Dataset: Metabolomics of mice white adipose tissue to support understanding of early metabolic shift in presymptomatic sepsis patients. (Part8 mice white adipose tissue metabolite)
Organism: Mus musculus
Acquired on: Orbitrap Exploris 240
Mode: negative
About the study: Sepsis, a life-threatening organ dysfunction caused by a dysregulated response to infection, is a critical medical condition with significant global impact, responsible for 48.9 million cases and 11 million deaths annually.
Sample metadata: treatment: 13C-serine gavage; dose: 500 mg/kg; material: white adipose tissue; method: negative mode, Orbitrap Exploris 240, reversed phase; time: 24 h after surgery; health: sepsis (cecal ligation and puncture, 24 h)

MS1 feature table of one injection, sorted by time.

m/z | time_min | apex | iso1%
378.929 | 1.34 | 4.6e4 | -
267.848 | 1.34 | 4.5e4 | -
221.843 | 1.35 | 1.9e5 | -
110.985 | 1.35 | 1.2e5 | -
365.005 | 1.35 | 1.1e5 | -
274.919 | 1.35 | 9.6e4 | -
230.151 | 1.35 | 7.9e4 | -
290.172 | 1.35 | 7.8e4 | -
254.986 | 1.35 | 4.7e4 | -
187.861 | 1.37 | 2.0e5 | -
110.976 | 1.37 | 1.9e5 | -
170.833 | 1.37 | 1.6e5 | -
152.002 | 1.37 | 1.1e5 | -
168.836 | 1.37 | 1.0e5 | -
172.830 | 1.37 | 9.1e4 | -
332.066 | 1.37 | 6.1e4 | -
189.957 | 1.38 | 1.8e5 | -
219.899 | 1.38 | 1.5e5 | -
181.925 | 1.38 | 1.5e5 | -
225.934 | 1.38 | 1.3e5 | -
213.910 | 1.38 | 8.4e4 | -
114.031 | 1.38 | 7.2e4 | -
207.009 | 1.38 | 6.9e4 | -
102.934 | 1.38 | 6.5e4 | -
235.963 | 1.38 | 6.1e4 | -
155.884 | 1.38 | 4.8e4 | -
191.073 | 1.39 | 1.5e5 | -
339.838 | 1.39 | 1.5e5 | 19
202.084 | 1.39 | 7.2e4 | -
161.004 | 1.39 | 6.9e4 | -
264.925 | 1.39 | 5.9e4 | -
152.120 | 1.40 | 3.3e5 | -
189.088 | 1.40 | 2.5e5 | -
170.871 | 1.40 | 2.4e5 | -
128.878 | 1.40 | 2.1e5 | -
172.868 | 1.40 | 1.5e5 | -
136.910 | 1.40 | 1.4e5 | -
273.121 | 1.40 | 7.4e4 | -
246.955 | 1.40 | 5.4e4 | -
138.907 | 1.40 | 4.8e4 | -
182.897 | 1.40 | 4.4e4 | -
262.924 | 1.40 | 4.4e4 | -
126.881 | 1.41 | 3.2e5 | -
146.082 | 1.41 | 2.8e5 | -
184.986 | 1.41 | 8.8e4 | -
246.110 | 1.41 | 7.2e4 | -
196.941 | 1.41 | 4.9e4 | -
261.073 | 1.42 | 2.1e5 | -
180.900 | 1.42 | 1.0e5 | -
238.858 | 1.42 | 8.3e4 | -
259.023 | 1.42 | 7.5e4 | -
263.002 | 1.42 | 7.1e4 | -
240.856 | 1.42 | 4.6e4 | -
219.863 | 1.43 | 3.0e5 | -
199.805 | 1.43 | 2.1e5 | -
253.843 | 1.43 | 2.0e5 | -
255.840 | 1.43 | 1.9e5 | -
161.850 | 1.43 | 1.8e5 | -
209.834 | 1.43 | 1.5e5 | -
254.976 | 1.43 | 1.3e5 | -
304.869 | 1.43 | 1.1e5 | -
343.995 | 1.43 | 1.1e5 | -
347.911 | 1.43 | 9.8e4 | -
237.924 | 1.43 | 8.2e4 | -
263.872 | 1.43 | 7.1e4 | -
349.908 | 1.43 | 6.9e4 | -
402.199 | 1.43 | 6.3e4 | -
75.009 | 1.43 | 5.6e4 | -
329.901 | 1.43 | 5.5e4 | -
179.842 | 1.43 | 4.7e4 | -
208.970 | 1.43 | 4.4e4 | -
296.910 | 1.43 | 4.3e4 | -
233.078 | 1.44 | 2.0e5 | 7
163.847 | 1.44 | 1.7e5 | -
333.932 | 1.44 | 1.3e5 | -
256.955 | 1.44 | 9.9e4 | -
323.060 | 1.44 | 7.2e4 | -
335.929 | 1.44 | 7.1e4 | -
245.043 | 1.44 | 6.9e4 | -
297.955 | 1.44 | 6.4e4 | -
209.067 | 1.44 | 5.3e4 | -
287.052 | 1.45 | 6.6e4 | -
302.147 | 1.45 | 5.0e4 | -
133.992 | 1.47 | 1.7e5 | -
219.099 | 1.47 | 1.4e5 | -
203.067 | 1.47 | 9.9e4 | -
377.086 | 1.47 | 6.8e4 | -
341.109 | 1.47 | 5.9e4 | -
387.115 | 1.47 | 5.2e4 | -
283.942 | 1.47 | 4.6e4 | -
119.035 | 1.48 | 3.4e5 | -
160.062 | 1.48 | 3.2e5 | -
308.971 | 1.48 | 3.0e5 | 10
266.088 | 1.48 | 2.9e5 | 12
159.077 | 1.48 | 2.4e5 | -
324.094 | 1.48 | 2.2e5 | -
259.986 | 1.48 | 2.1e5 | -
319.000 | 1.48 | 1.6e5 | -
101.024 | 1.48 | 1.2e5 | -
249.958 | 1.48 | 1.0e5 | -
239.929 | 1.48 | 9.5e4 | -
417.917 | 1.48 | 8.1e4 | -
274.105 | 1.48 | 6.8e4 | -
267.994 | 1.48 | 6.3e4 | -
336.052 | 1.48 | 6.3e4 | -
142.051 | 1.48 | 5.9e4 | -
241.926 | 1.48 | 5.6e4 | -
308.099 | 1.48 | 5.3e4 | -
384.072 | 1.48 | 4.3e4 | -
354.976 | 1.49 | 2.4e5 | 12
380.924 | 1.49 | 1.6e5 | 12
365.005 | 1.49 | 1.6e5 | -
260.089 | 1.49 | 7.2e4 | -
87.009 | 1.49 | 6.2e4 | -
384.918 | 1.49 | 5.2e4 | -
348.941 | 1.49 | 4.5e4 | -
275.054 | 1.50 | 5.1e4 | -
273.910 | 1.51 | 2.7e5 | -
565.048 | 1.51 | 2.5e5 | 21
197.902 | 1.51 | 2.1e5 | -
137.899 | 1.51 | 1.8e5 | -
237.934 | 1.51 | 1.7e5 | -
275.907 | 1.51 | 1.7e5 | -
187.873 | 1.51 | 7.8e4 | -
347.911 | 1.51 | 7.7e4 | -
247.962 | 1.51 | 7.3e4 | -
165.844 | 1.51 | 6.7e4 | -
123.902 | 1.51 | 6.5e4 | -
367.954 | 1.51 | 6.0e4 | -
231.871 | 1.51 | 5.3e4 | -
153.913 | 1.51 | 5.1e4 | -
123.878 | 1.51 | 5.1e4 | -
189.871 | 1.51 | 5.1e4 | -
213.873 | 1.51 | 4.3e4 | -
228.846 | 1.52 | 2.8e5 | -
238.875 | 1.52 | 2.2e5 | -
148.879 | 1.52 | 1.9e5 | -
220.814 | 1.52 | 1.7e5 | -
218.817 | 1.52 | 1.7e5 | -
230.843 | 1.52 | 1.7e5 | -
220.909 | 1.52 | 8.8e4 | -
240.872 | 1.52 | 7.9e4 | -
100.934 | 1.52 | 7.2e4 | -
199.899 | 1.52 | 7.1e4 | -
278.829 | 1.52 | 6.9e4 | -
129.867 | 1.52 | 6.8e4 | -
257.914 | 1.52 | 5.9e4 | -
158.908 | 1.52 | 5.3e4 | -
184.856 | 1.52 | 5.2e4 | -
159.869 | 1.53 | 2.5e5 | -
180.879 | 1.53 | 2.5e5 | -
149.887 | 1.53 | 1.7e5 | -
193.877 | 1.53 | 1.6e5 | -
229.874 | 1.53 | 1.4e5 | -
134.988 | 1.53 | 1.0e5 | -
248.904 | 1.53 | 9.5e4 | -
239.903 | 1.53 | 8.9e4 | -
187.842 | 1.53 | 8.1e4 | -
210.867 | 1.53 | 6.0e4 | -
242.852 | 1.53 | 5.5e4 | -
223.902 | 1.53 | 4.6e4 | -
151.884 | 1.53 | 4.5e4 | -
181.853 | 1.53 | 4.4e4 | -
203.906 | 1.53 | 4.3e4 | -
302.055 | 1.55 | 2.8e5 | -
233.078 | 1.55 | 9.7e4 | -
337.039 | 1.55 | 5.0e4 | -
243.028 | 1.56 | 2.9e5 | -
274.105 | 1.56 | 2.5e5 | -
216.099 | 1.56 | 2.2e5 | -
170.941 | 1.56 | 1.4e5 | -
260.089 | 1.56 | 1.1e5 | -
203.067 | 1.56 | 1.0e5 | -
185.947 | 1.56 | 8.5e4 | -
185.057 | 1.56 | 7.6e4 | -
229.987 | 1.56 | 7.2e4 | -
159.078 | 1.56 | 6.9e4 | -
205.035 | 1.56 | 6.8e4 | -
274.985 | 1.56 | 6.6e4 | -
71.014 | 1.57 | 3.4e5 | -
85.029 | 1.57 | 2.6e5 | -
250.003 | 1.57 | 2.4e5 | -
261.073 | 1.57 | 1.6e5 | -
219.015 | 1.57 | 1.6e5 | -
383.047 | 1.57 | 1.6e5 | -
355.009 | 1.57 | 1.3e5 | -
113.989 | 1.57 | 1.2e5 | -
237.025 | 1.57 | 1.1e5 | -
331.948 | 1.57 | 1.0e5 | -
175.025 | 1.57 | 9.7e4 | -
479.000 | 1.57 | 7.3e4 | -
145.014 | 1.57 | 6.1e4 | -
435.958 | 1.58 | 2.2e5 | -
236.005 | 1.58 | 1.5e5 | -
306.989 | 1.58 | 1.2e5 | -
162.982 | 1.58 | 1.1e5 | -
272.934 | 1.58 | 1.1e5 | -
83.014 | 1.58 | 1.0e5 | -
417.947 | 1.58 | 8.2e4 | -
103.004 | 1.58 | 5.4e4 | -
290.945 | 1.58 | 5.2e4 | -
262.905 | 1.58 | 4.8e4 | -
471.935 | 1.59 | 1.9e5 | 20
279.908 | 1.59 | 1.7e5 | -
289.937 | 1.59 | 1.4e5 | -
335.942 | 1.59 | 1.0e5 | 10
453.925 | 1.59 | 8.7e4 | -
290.088 | 1.59 | 6.2e4 | -
325.913 | 1.60 | 1.7e5 | 11
353.858 | 1.60 | 1.1e5 | -
351.861 | 1.60 | 1.0e5 | -
319.878 | 1.60 | 8.6e4 | -
358.045 | 1.60 | 6.4e4 | -
338.891 | 1.60 | 5.5e4 | -
281.905 | 1.60 | 5.4e4 | -
313.889 | 1.60 | 4.6e4 | -
115.004 | 1.61 | 1.8e5 | -
606.075 | 1.61 | 1.1e5 | 26
221.902 | 1.61 | 1.0e5 | -
257.879 | 1.61 | 5.9e4 | -
297.874 | 1.61 | 5.4e4 | -
259.876 | 1.61 | 4.4e4 | -
178.884 | 1.61 | 4.3e4 | -
125.018 | 1.62 | 2.8e5 | -
228.081 | 1.62 | 1.9e5 | -
387.114 | 1.62 | 1.3e5 | -
339.838 | 1.62 | 1.0e5 | -
341.109 | 1.62 | 6.4e4 | -
169.008 | 1.62 | 5.3e4 | -
377.086 | 1.62 | 5.1e4 | -
119.035 | 1.62 | 4.7e4 | -
455.102 | 1.62 | 4.4e4 | -
183.848 | 1.64 | 1.2e5 | -
257.819 | 1.67 | 1.3e5 | -
287.926 | 1.67 | 5.8e4 | -
197.808 | 1.68 | 1.7e5 | -
221.842 | 1.68 | 1.5e5 | -
195.811 | 1.68 | 1.4e5 | -
100.934 | 1.68 | 1.1e5 | -
199.805 | 1.68 | 7.8e4 | -
317.937 | 1.68 | 5.2e4 | -
412.147 | 1.68 | 5.1e4 | -
259.816 | 1.68 | 4.5e4 | -
141.913 | 1.70 | 4.5e4 | -
219.845 | 1.71 | 2.3e5 | -
165.844 | 1.71 | 7.8e4 | -
143.884 | 1.71 | 7.0e4 | -
228.846 | 1.71 | 6.2e4 | -
255.822 | 1.72 | 1.3e5 | -
189.870 | 1.73 | 1.1e5 | -
163.847 | 1.75 | 2.6e5 | -
161.850 | 1.75 | 2.5e5 | -
129.936 | 1.75 | 2.1e5 | 7
209.834 | 1.75 | 2.1e5 | -
187.874 | 1.75 | 1.8e5 | -
219.863 | 1.75 | 1.7e5 | -
129.867 | 1.75 | 1.3e5 | -
123.902 | 1.75 | 1.3e5 | -
101.941 | 1.75 | 1.2e5 | -
238.875 | 1.75 | 1.2e5 | -
223.902 | 1.75 | 1.0e5 | -
213.873 | 1.75 | 1.0e5 | -
123.878 | 1.75 | 9.1e4 | -
144.923 | 1.75 | 9.0e4 | -
148.879 | 1.75 | 8.3e4 | -
173.926 | 1.75 | 8.2e4 | -
293.885 | 1.75 | 7.1e4 | -
283.856 | 1.75 | 7.1e4 | -
85.947 | 1.75 | 6.8e4 | -
265.890 | 1.75 | 6.7e4 | -
119.908 | 1.75 | 6.6e4 | -
303.913 | 1.75 | 5.5e4 | -
352.853 | 1.75 | 5.0e4 | -
275.919 | 1.75 | 4.9e4 | -
230.843 | 1.75 | 4.7e4 | -
169.907 | 1.75 | 4.6e4 | -
145.881 | 1.75 | 4.5e4 | -
157.863 | 1.75 | 4.4e4 | -
242.887 | 1.75 | 4.4e4 | -
201.136 | 1.76 | 6.5e4 | -
344.866 | 1.77 | 5.8e4 | 24
334.838 | 1.77 | 5.0e4 | -
307.856 | 1.78 | 1.1e5 | -
465.787 | 1.78 | 8.4e4 | -
251.913 | 1.78 | 4.3e4 | -
155.874 | 1.79 | 2.9e5 | -
157.872 | 1.79 | 1.9e5 | -
199.038 | 1.79 | 1.7e5 | -
239.903 | 1.79 | 1.3e5 | -
230.115 | 1.79 | 1.3e5 | -
102.934 | 1.79 | 6.9e4 | -
358.210 | 1.79 | 5.3e4 | -
161.894 | 1.81 | 4.6e4 | -
197.890 | 1.81 | 4.5e4 | -
138.907 | 1.81 | 4.4e4 | -
136.910 | 1.82 | 1.6e5 | -
421.970 | 1.82 | 4.4e4 | -
170.871 | 1.83 | 1.6e5 | -
175.942 | 1.83 | 4.3e4 | -
217.004 | 1.84 | 3.3e5 | -
262.003 | 1.84 | 2.8e5 | -
270.010 | 1.84 | 2.7e5 | 11
288.078 | 1.84 | 2.6e5 | -
378.073 | 1.84 | 2.6e5 | -
226.996 | 1.84 | 2.4e5 | -
419.933 | 1.84 | 2.2e5 | 26
250.965 | 1.84 | 2.1e5 | -
251.973 | 1.84 | 2.0e5 | -
400.055 | 1.84 | 1.7e5 | -
446.061 | 1.84 | 1.6e5 | -
328.982 | 1.84 | 1.5e5 | -
128.878 | 1.84 | 1.2e5 | -
240.937 | 1.84 | 1.2e5 | -
242.934 | 1.84 | 8.7e4 | -
228.993 | 1.84 | 8.6e4 | -
241.945 | 1.84 | 8.6e4 | -
252.962 | 1.84 | 6.7e4 | -
653.939 | 1.84 | 6.5e4 | -
407.016 | 1.84 | 6.4e4 | -
373.927 | 1.84 | 6.1e4 | -
253.971 | 1.84 | 6.0e4 | -
242.015 | 1.84 | 5.8e4 | -
307.000 | 1.84 | 5.6e4 | -
243.941 | 1.84 | 5.6e4 | -
318.953 | 1.84 | 5.5e4 | -
374.987 | 1.84 | 5.4e4 | -
232.041 | 1.84 | 5.3e4 | -
407.932 | 1.84 | 5.3e4 | -
103.920 | 1.84 | 5.1e4 | -
289.957 | 1.84 | 5.0e4 | -
258.999 | 1.84 | 4.8e4 | -
205.968 | 1.84 | 4.7e4 | -
378.929 | 1.84 | 4.6e4 | -
319.961 | 1.84 | 4.5e4 | -
329.989 | 1.84 | 4.4e4 | -
158.908 | 1.84 | 4.3e4 | -
126.881 | 1.85 | 1.9e5 | -
164.836 | 1.85 | 1.4e5 | -
172.868 | 1.85 | 1.1e5 | -
582.866 | 1.85 | 8.7e4 | 26
143.935 | 1.85 | 8.6e4 | -
349.868 | 1.85 | 7.9e4 | 21
160.893 | 1.85 | 7.4e4 | -
159.894 | 1.85 | 7.3e4 | -
274.859 | 1.85 | 6.2e4 | -
319.028 | 1.85 | 5.3e4 | -
153.900 | 1.85 | 5.1e4 | -
278.910 | 1.85 | 4.4e4 | -
158.893 | 1.85 | 4.3e4 | -
162.893 | 1.86 | 1.1e5 | -
134.988 | 1.86 | 9.8e4 | -
156.895 | 1.86 | 6.2e4 | -
164.895 | 1.86 | 5.0e4 | -
193.877 | 1.86 | 4.8e4 | -
248.887 | 1.86 | 4.5e4 | -
422.954 | 1.90 | 1.6e5 | -
381.091 | 1.90 | 7.0e4 | -
421.945 | 1.90 | 5.8e4 | -
348.859 | 1.91 | 1.6e5 | -
304.869 | 1.91 | 1.6e5 | 16
348.026 | 1.91 | 5.6e4 | -
272.173 | 1.92 | 9.2e4 | -
588.075 | 1.92 | 5.3e4 | -
272.958 | 1.93 | 6.1e4 | -
128.035 | 1.93 | 5.7e4 | -
258.978 | 1.93 | 5.4e4 | -
305.992 | 1.93 | 5.3e4 | -
238.858 | 1.94 | 5.6e4 | -
190.888 | 1.94 | 4.4e4 | -
136.863 | 1.96 | 2.0e5 | -
256.955 | 1.96 | 1.1e5 | -
116.035 | 1.96 | 9.9e4 | -
187.861 | 1.96 | 9.0e4 | -
250.929 | 1.96 | 8.9e4 | -
260.958 | 1.96 | 7.8e4 | -
189.858 | 1.96 | 6.1e4 | -
172.830 | 1.96 | 5.4e4 | -
168.836 | 1.96 | 5.2e4 | -
159.869 | 1.96 | 4.8e4 | -
178.018 | 1.96 | 4.4e4 | -
240.900 | 1.96 | 4.4e4 | -
74.025 | 1.96 | 4.3e4 | -
337.994 | 1.97 | 1.4e5 | -
255.822 | 1.97 | 1.1e5 | -
327.966 | 1.98 | 2.7e5 | 10
219.845 | 1.98 | 2.5e5 | -
119.035 | 1.98 | 7.6e4 | -
231.871 | 1.98 | 7.2e4 | -
355.910 | 1.98 | 6.2e4 | -
353.913 | 1.98 | 5.6e4 | -
321.931 | 1.98 | 5.2e4 | -
340.943 | 1.98 | 4.8e4 | -
243.899 | 1.98 | 4.3e4 | -
221.842 | 1.99 | 1.7e5 | -
257.819 | 1.99 | 1.0e5 | -
163.847 | 2.00 | 2.0e5 | -
161.850 | 2.00 | 1.9e5 | -
238.875 | 2.00 | 8.1e4 | -
123.878 | 2.00 | 7.9e4 | -
102.934 | 2.00 | 6.9e4 | -
